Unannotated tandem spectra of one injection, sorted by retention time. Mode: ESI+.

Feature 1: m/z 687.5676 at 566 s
m/z,RelativeIntensity
687.560,999
369.349,433
319.225,140
301.218,22
318.214,17
147.116,16
680.607,14
141.125,12
283.207,12
257.228,11
203.173,10
233.224,9
161.133,9

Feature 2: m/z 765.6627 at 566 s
m/z,RelativeIntensity
680.618,999
765.667,742
703.600,134
580.546,49
580.526,47
577.502,46
59.063,43
468.393,30

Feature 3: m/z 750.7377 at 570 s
m/z,RelativeIntensity
750.730,999
453.392,780
477.392,543
575.502,534
479.410,466
491.406,384
451.382,348
493.423,318
561.483,317
507.444,297
549.487,276
732.720,234
505.424,223
533.452,218

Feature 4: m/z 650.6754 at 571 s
m/z,RelativeIntensity
650.673,999
632.668,224
282.315,128
368.387,59
268.300,36
632.625,34
633.642,26
300.332,24
296.334,21
264.265,15
282.279,11
382.396,10
368.428,6
286.311,5

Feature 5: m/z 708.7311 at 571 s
m/z,RelativeIntensity
708.723,999
369.350,538
593.527,151
295.225,146
673.588,119
367.336,79
59.063,79
411.370,72
691.642,70
663.556,61
370.347,57
371.360,51
650.673,49
685.541,31

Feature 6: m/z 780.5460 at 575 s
m/z,RelativeIntensity
780.543,999
59.063,202
721.469,116
745.611,109
597.482,104
763.634,50
575.494,44
184.072,28
146.980,22
721.583,19
481.310,15
475.340,15
762.641,14
60.066,14

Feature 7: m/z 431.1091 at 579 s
m/z,RelativeIntensity
237.082,999
195.036,634
116.968,146
134.980,22

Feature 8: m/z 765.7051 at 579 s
m/z,RelativeIntensity
468.410,999
548.471,935
492.410,865
576.503,800
520.440,737
467.406,641
466.394,546
494.426,444
491.406,425
519.437,342
465.390,314
547.470,285
550.486,266
522.456,265

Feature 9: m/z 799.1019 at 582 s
m/z,RelativeIntensity
411.044,999
217.017,564
605.070,333
799.098,229
587.053,48
393.034,31

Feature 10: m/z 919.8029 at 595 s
m/z,RelativeIntensity
574.489,999
902.727,876
598.487,747
573.483,588
600.504,569
622.488,492
597.484,440
624.502,433
599.499,405
648.504,330
621.483,210
623.498,201
337.274,121
311.250,108

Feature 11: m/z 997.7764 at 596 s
m/z,RelativeIntensity
429.371,999
195.036,600
445.366,124
196.040,95
184.073,39
487.424,33
116.970,32
197.041,28
741.628,28
430.388,25
824.676,24
823.671,24
165.094,23

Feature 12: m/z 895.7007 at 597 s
m/z,RelativeIntensity
598.487,999
878.724,974
600.502,906
597.484,506
599.499,472
574.488,247
596.471,225
602.518,208
573.483,151
624.502,128
595.468,113
860.715,110
601.514,104
548.472,99

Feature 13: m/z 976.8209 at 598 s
m/z,RelativeIntensity
976.822,999
782.565,141
100.113,81
636.451,21
894.690,17
609.447,14
325.205,13
916.643,12
894.732,12
184.072,10
850.677,10
782.610,8
662.456,7
610.447,7

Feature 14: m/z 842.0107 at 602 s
m/z,RelativeIntensity
783.552,999
575.501,956
184.074,679
523.472,671
521.452,662
603.530,611
823.777,567
597.491,499
495.440,468
543.442,371
824.739,348
783.592,330
569.460,304
571.478,274

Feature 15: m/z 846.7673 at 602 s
m/z,RelativeIntensity
549.476,999
548.473,901
601.507,748
829.713,737
600.503,531
547.465,527
575.493,458
551.491,423
550.488,412
574.488,356
573.478,328
546.458,238
572.472,186
603.520,147

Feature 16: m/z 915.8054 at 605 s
m/z,RelativeIntensity
604.535,999
603.530,502
898.752,254
602.520,64
616.498,50
606.550,50
615.495,27
601.513,26
578.520,23
880.739,22
339.288,21

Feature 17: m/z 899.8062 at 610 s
m/z,RelativeIntensity
882.748,999
602.514,805
601.507,728
600.502,671
603.522,488
599.494,476
604.527,399
577.508,206
598.488,200
576.505,181
578.512,143
59.063,136
626.515,120
575.494,95

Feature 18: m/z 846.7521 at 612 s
m/z,RelativeIntensity
549.482,999
547.466,881
601.512,865
573.482,783
575.497,763
846.745,542
829.720,470
603.527,145
263.237,131
811.712,93
844.032,85
577.512,59
265.253,48
237.222,39

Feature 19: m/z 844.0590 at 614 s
m/z,RelativeIntensity
535.473,999
563.508,797
547.476,718
509.460,681
599.486,564
549.475,562
549.497,562
544.552,486
577.523,392
786.618,377
521.457,307
785.583,269
523.485,264
573.473,230

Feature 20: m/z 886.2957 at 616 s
m/z,RelativeIntensity
886.291,999
581.833,610
613.889,300
867.825,171
575.495,120
599.493,118
601.510,103
573.479,87
564.505,87
588.503,66
577.511,66
563.500,60
868.748,60
855.740,58

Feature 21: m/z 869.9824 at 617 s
m/z,RelativeIntensity
549.485,999
597.479,985
575.502,778
573.479,744
599.507,661
852.691,631
551.523,571
811.604,423
811.619,385
588.603,295
523.460,278
311.263,238
852.803,237
811.572,231

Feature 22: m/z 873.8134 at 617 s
m/z,RelativeIntensity
576.502,999
856.739,954
600.502,942
575.498,824
599.499,654
574.487,626
602.518,574
578.518,491
573.484,468
601.517,350
577.515,343
838.731,178
263.237,101
870.964,92

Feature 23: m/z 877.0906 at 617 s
m/z,RelativeIntensity
578.513,999
577.506,935
602.515,747
576.503,683
579.515,627
859.752,611
603.517,584
601.508,474
575.496,435
600.503,286
574.490,173
604.525,172
580.528,164
605.527,147

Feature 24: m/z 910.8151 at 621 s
m/z,RelativeIntensity
589.517,999
892.842,504
893.753,444
563.501,316
623.499,293
591.531,276
611.501,266
613.515,230
625.514,163
828.709,155
651.531,113
630.615,92
612.604,86
287.237,84

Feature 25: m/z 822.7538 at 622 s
m/z,RelativeIntensity
549.481,999
523.466,923
577.512,819
822.745,431
551.499,357
521.452,92
805.720,73
605.544,59
820.107,49
265.252,41
239.236,38
211.205,36
547.722,25
313.273,22

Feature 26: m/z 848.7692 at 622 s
m/z,RelativeIntensity
549.482,999
575.497,827
603.528,681
577.513,669
848.761,460
831.738,185
551.502,179
551.021,80
265.252,73
846.042,64
550.471,37
547.729,34
339.288,32
237.221,32

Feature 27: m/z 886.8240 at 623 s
m/z,RelativeIntensity
589.515,999
587.500,668
601.516,607
599.500,555
869.753,393
591.530,147
613.515,68
563.500,63
603.529,60
627.530,54
575.499,52
851.743,49
868.838,41
615.531,40

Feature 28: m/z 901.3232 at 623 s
m/z,RelativeIntensity
579.522,999
578.518,959
601.507,771
883.758,559
901.314,552
577.509,543
603.521,509
602.516,484
627.520,466
600.502,449
626.517,312
596.854,246
884.761,215
604.531,213

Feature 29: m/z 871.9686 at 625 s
m/z,RelativeIntensity
575.498,999
599.501,877
854.715,767
577.519,413
855.749,393
574.484,373
573.488,370
598.493,302
313.280,295
600.505,286
576.498,278
549.464,250
601.513,213
550.483,204

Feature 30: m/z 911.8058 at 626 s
m/z,RelativeIntensity
608.858,999
607.848,806
610.871,688
609.864,684
893.845,541
611.875,496
612.883,337
590.526,333
894.752,324
564.513,308
631.621,279
606.842,278
566.515,156
624.504,152

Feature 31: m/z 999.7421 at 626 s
m/z,RelativeIntensity
195.036,999
939.741,268
982.706,90
100.113,88
601.520,80
678.570,73
116.971,64
576.498,52
651.536,50
879.772,49
879.714,47
957.752,47
879.738,41
577.517,38

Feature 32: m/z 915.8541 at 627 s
m/z,RelativeIntensity
611.877,999
612.883,838
59.064,609
613.889,318
610.870,293
912.865,56
614.891,34
609.861,23

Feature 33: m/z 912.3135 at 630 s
m/z,RelativeIntensity
912.308,999
608.857,266
607.851,238
609.864,234
610.870,176
611.875,120
612.882,71
894.860,56
591.530,49
613.886,34
606.846,22
625.514,18
613.518,18
589.518,14

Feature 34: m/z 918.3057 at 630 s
m/z,RelativeIntensity
613.887,999
612.883,240
614.895,230
611.895,32

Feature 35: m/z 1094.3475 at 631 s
m/z,RelativeIntensity
1094.336,999
195.037,912
237.082,186
116.969,36
196.040,32
1028.822,30

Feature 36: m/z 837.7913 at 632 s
m/z,RelativeIntensity
564.505,999
538.489,891
578.520,706
563.500,502
537.485,403
577.518,311
550.488,179
552.501,167
592.534,137
549.487,103
551.499,83
566.521,75
591.535,59
820.746,46

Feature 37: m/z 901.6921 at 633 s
m/z,RelativeIntensity
602.518,999
601.515,815
604.534,807
603.532,633
884.773,611
578.520,382
628.536,341
600.504,309
577.517,229
627.533,165
599.502,162
606.550,121
866.763,110
576.505,95

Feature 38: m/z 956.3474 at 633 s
m/z,RelativeIntensity
956.352,999
59.064,61
100.114,23
649.514,17
938.792,15
603.535,14
762.577,13
634.622,12
605.547,11
938.882,11
922.265,11
656.547,10
601.503,10
673.559,9

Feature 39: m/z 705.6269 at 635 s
m/z,RelativeIntensity
705.619,999
369.350,480
59.063,299
184.076,88
243.204,67
233.224,57
259.246,55
203.177,54
273.262,35
229.191,33
215.176,31
186.075,30
219.212,30
175.146,28

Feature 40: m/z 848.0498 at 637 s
m/z,RelativeIntensity
551.495,999
549.489,543
575.502,440
574.487,355
830.828,263
579.543,251
550.486,233
576.504,148
577.519,91
575.529,91
573.486,91
565.524,90
603.522,70
601.523,70

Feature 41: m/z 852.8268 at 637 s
m/z,RelativeIntensity
579.522,999
578.520,889
553.507,590
552.504,580
577.517,275
551.499,226
550.487,41
607.554,33
835.762,29

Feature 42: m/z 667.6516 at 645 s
m/z,RelativeIntensity
370.354,999
369.351,777
161.133,36
147.117,30
243.210,24
135.117,22

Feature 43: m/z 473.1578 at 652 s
m/z,RelativeIntensity
237.082,999
195.037,683
473.161,160
116.969,139
279.092,104
134.979,40

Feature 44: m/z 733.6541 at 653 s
m/z,RelativeIntensity
733.649,999
369.350,672
59.064,345
184.075,183
243.211,96
161.128,80
203.178,60
412.403,57
215.180,51
438.210,44
147.119,42
257.220,33
175.152,28
173.132,27

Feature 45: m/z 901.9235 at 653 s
m/z,RelativeIntensity
602.518,999
604.535,522
602.624,430
601.518,395
603.534,274
578.522,153
884.762,143
884.867,120
628.534,82
885.770,56
884.811,55
580.536,51
600.500,50
577.510,41

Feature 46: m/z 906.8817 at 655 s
m/z,RelativeIntensity
607.555,999
606.550,855
605.541,782
604.536,532
633.575,299
577.516,281
603.531,168
632.568,108
578.520,96
579.523,94
889.809,68
609.571,64
608.566,54
903.924,32

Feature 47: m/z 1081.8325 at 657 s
m/z,RelativeIntensity
1081.829,999
195.036,940
116.968,51
369.352,29
184.074,26
370.351,20

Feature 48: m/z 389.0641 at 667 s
m/z,RelativeIntensity
195.036,999
116.969,256
371.054,217
389.064,67
134.979,38

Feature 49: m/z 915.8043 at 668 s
m/z,RelativeIntensity
915.802,999
618.583,150
616.573,75
642.592,65
898.824,65
617.587,60
670.610,55
644.600,51
857.716,49
898.796,48
620.590,44
642.561,44
592.570,42
616.507,36

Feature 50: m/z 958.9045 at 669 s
m/z,RelativeIntensity
659.592,999
601.514,940
661.607,899
941.842,154
603.530,92
685.604,70
575.498,49
657.578,45
631.561,39
687.622,39
263.236,27

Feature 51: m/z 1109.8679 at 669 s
m/z,RelativeIntensity
1109.857,999
195.036,678
964.822,56
1092.989,36
116.969,24
369.347,20
429.367,18
810.759,17
1026.597,16
915.852,15

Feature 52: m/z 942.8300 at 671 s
m/z,RelativeIntensity
942.833,999
643.563,134
645.560,69
577.511,57
603.531,48
575.495,48
621.557,31
925.846,27
645.606,25
646.608,20
669.605,19
671.549,17
748.565,17
671.600,16

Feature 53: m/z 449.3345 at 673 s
m/z,RelativeIntensity
449.335,999
59.063,835
195.035,315
238.998,77
135.122,66
197.045,60
196.034,60
116.975,46
388.973,28

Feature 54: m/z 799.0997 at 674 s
m/z,RelativeIntensity
411.044,999
217.018,547
605.069,297
799.099,161
587.064,37
393.036,30

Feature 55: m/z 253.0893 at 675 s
m/z,RelativeIntensity
195.037,999
116.968,758
59.064,439
253.092,79
134.979,70
114.952,34
88.938,26
152.991,21

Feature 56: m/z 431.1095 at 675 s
m/z,RelativeIntensity
237.083,999
195.036,663
116.968,133
431.112,90
134.979,25

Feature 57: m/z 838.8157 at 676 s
m/z,RelativeIntensity
565.548,999
838.812,487
537.519,292
551.496,164
821.784,127
780.547,81
579.529,78
593.588,64
773.536,49
565.503,49
821.817,35
778.580,32
621.623,27
184.073,25

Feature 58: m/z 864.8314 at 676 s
m/z,RelativeIntensity
591.566,999
864.826,858
565.552,654
563.534,165
847.806,160
577.517,154
593.589,56
647.628,45
619.603,42
605.548,30
579.533,26
619.582,25
782.564,23
806.555,20

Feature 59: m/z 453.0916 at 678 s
m/z,RelativeIntensity
259.065,999
217.017,394
453.091,296
392.803,27

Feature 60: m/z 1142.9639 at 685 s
m/z,RelativeIntensity
429.370,999
445.366,129
1142.964,111
1125.935,106

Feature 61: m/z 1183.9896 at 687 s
m/z,RelativeIntensity
1183.987,999
429.370,820
445.366,257
503.419,24
430.379,18

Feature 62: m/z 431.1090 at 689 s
m/z,RelativeIntensity
237.083,999
195.036,683
116.968,157
431.110,95
134.979,29

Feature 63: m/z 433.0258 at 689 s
m/z,RelativeIntensity
238.998,999
433.025,420
195.037,224
239.088,173
347.954,125
116.967,116
268.998,103
217.020,87
237.082,69
238.084,69
263.050,53
196.044,36
217.014,30
104.995,24

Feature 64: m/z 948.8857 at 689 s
m/z,RelativeIntensity
948.885,999
675.626,172
649.609,171
577.517,104
677.642,59
591.532,40
563.502,38
689.636,38
661.606,37
663.627,24
647.590,21
605.541,18
703.653,14
549.477,13

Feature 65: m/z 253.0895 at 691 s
m/z,RelativeIntensity
195.036,999
116.969,680
59.063,424
253.089,115
134.979,63
152.988,24
114.952,23

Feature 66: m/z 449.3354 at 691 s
m/z,RelativeIntensity
59.063,999
449.336,920
195.035,219
388.986,71
239.001,66
395.810,39
366.979,38
196.041,32
255.083,31
254.095,31
414.294,30
387.080,29
369.293,28
197.038,28

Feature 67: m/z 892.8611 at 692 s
m/z,RelativeIntensity
892.861,999
619.596,893
593.583,680
647.629,304
577.517,122
875.827,108
591.559,87
621.615,82
549.481,72
857.698,62
675.658,43
563.545,42
875.861,38
827.659,38

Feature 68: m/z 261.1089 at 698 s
m/z,RelativeIntensity
201.042,999
98.976,946
99.979,325
160.988,313
140.983,297
201.059,278
59.065,256
201.091,222
243.086,214
219.059,209
203.052,201
159.034,197
217.018,196
140.000,194

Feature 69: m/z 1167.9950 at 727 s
m/z,RelativeIntensity
429.371,999
1167.990,836
445.366,362
503.418,47
430.379,22

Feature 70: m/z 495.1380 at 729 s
m/z,RelativeIntensity
259.064,999
495.139,452
413.266,309
217.017,242
301.075,114
301.144,100
344.978,98
390.920,93
238.999,81
435.027,66
374.931,58
390.963,56
262.981,47
258.218,44

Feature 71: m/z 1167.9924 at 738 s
m/z,RelativeIntensity
429.371,999
1167.987,754
445.366,295
503.417,38

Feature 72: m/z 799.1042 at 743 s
m/z,RelativeIntensity
411.045,999
217.018,584
605.071,317
799.098,181
587.058,40
393.036,27

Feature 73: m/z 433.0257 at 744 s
m/z,RelativeIntensity
239.000,999
433.026,374
217.017,129
195.034,112
239.089,96
268.997,73
314.985,51
238.088,45
237.081,42
345.056,40
186.993,40
196.039,35
372.952,30
197.044,29

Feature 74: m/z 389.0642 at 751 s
m/z,RelativeIntensity
195.036,999
116.968,266
371.053,209
389.064,72
134.979,41

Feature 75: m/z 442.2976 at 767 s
m/z,RelativeIntensity
442.299,999
357.145,248
425.308,84
59.063,76
384.314,72
269.068,62
382.009,44
381.932,39
100.112,34
217.019,31
382.100,28
425.397,23
239.000,22
425.238,17

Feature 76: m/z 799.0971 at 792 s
m/z,RelativeIntensity
411.045,999
217.018,587
605.072,317
799.100,188
587.063,38
393.035,26

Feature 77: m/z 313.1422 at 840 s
m/z,RelativeIntensity
149.023,999
91.055,928
313.144,304
205.086,280
269.035,218
226.989,143
105.029,137
296.193,67
59.063,63
187.033,56
239.071,49
144.985,32
62.983,32
121.030,26

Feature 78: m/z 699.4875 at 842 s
m/z,RelativeIntensity
699.487,999
601.511,262
579.529,231
697.248,17
447.249,15
120.966,11
309.129,9
617.405,7
505.308,6
195.037,6
657.178,6
639.153,5
617.501,5
595.210,5

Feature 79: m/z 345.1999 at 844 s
m/z,RelativeIntensity
262.981,999
328.081,538
104.993,257
345.197,187
181.014,183
59.063,164
199.024,97
180.980,69
263.015,62
302.973,51
195.035,42
241.074,40
328.006,38
328.220,35

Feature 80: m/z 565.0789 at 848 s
m/z,RelativeIntensity
371.053,999
195.036,254
329.007,131
565.079,98
310.998,53
268.950,33
353.043,29
116.968,27

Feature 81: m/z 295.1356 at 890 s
m/z,RelativeIntensity
237.083,999
195.036,907
116.968,504
134.978,60
295.136,40
152.989,20

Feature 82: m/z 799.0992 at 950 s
m/z,RelativeIntensity
411.045,999
217.017,582
605.072,300
799.101,171
587.055,43
393.035,25

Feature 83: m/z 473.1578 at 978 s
m/z,RelativeIntensity
237.083,999
195.036,767
473.157,234
116.968,146
279.092,120
390.972,57
413.269,31
134.978,28

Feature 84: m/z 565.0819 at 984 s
m/z,RelativeIntensity
371.053,999
195.036,253
329.008,139
565.077,102
310.996,49
268.950,35
353.045,29
116.969,28

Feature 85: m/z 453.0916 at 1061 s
m/z,RelativeIntensity
259.064,999
217.017,318
453.090,312

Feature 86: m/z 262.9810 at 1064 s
m/z,RelativeIntensity
262.981,999
104.993,635
143.055,107
101.009,102
180.978,86
143.019,85
101.950,84
203.076,73
203.113,66
82.999,56
162.007,43
142.977,40
161.067,38
220.971,34

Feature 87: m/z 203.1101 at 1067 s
m/z,RelativeIntensity
101.009,999
82.999,795
143.055,602
143.019,208
161.067,202
203.111,185
101.951,151
119.019,125
111.005,85
143.036,84
161.030,48
142.976,43
161.097,30
162.008,28

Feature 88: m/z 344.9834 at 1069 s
m/z,RelativeIntensity
262.982,999
344.985,777
104.994,267
181.015,102
328.083,100
263.017,57
180.979,55
199.027,48
59.063,24

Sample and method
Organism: Homo sapiens
Method: positive mode QTOF
Clinical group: healthy control
Material: fasted plasma
Dataset: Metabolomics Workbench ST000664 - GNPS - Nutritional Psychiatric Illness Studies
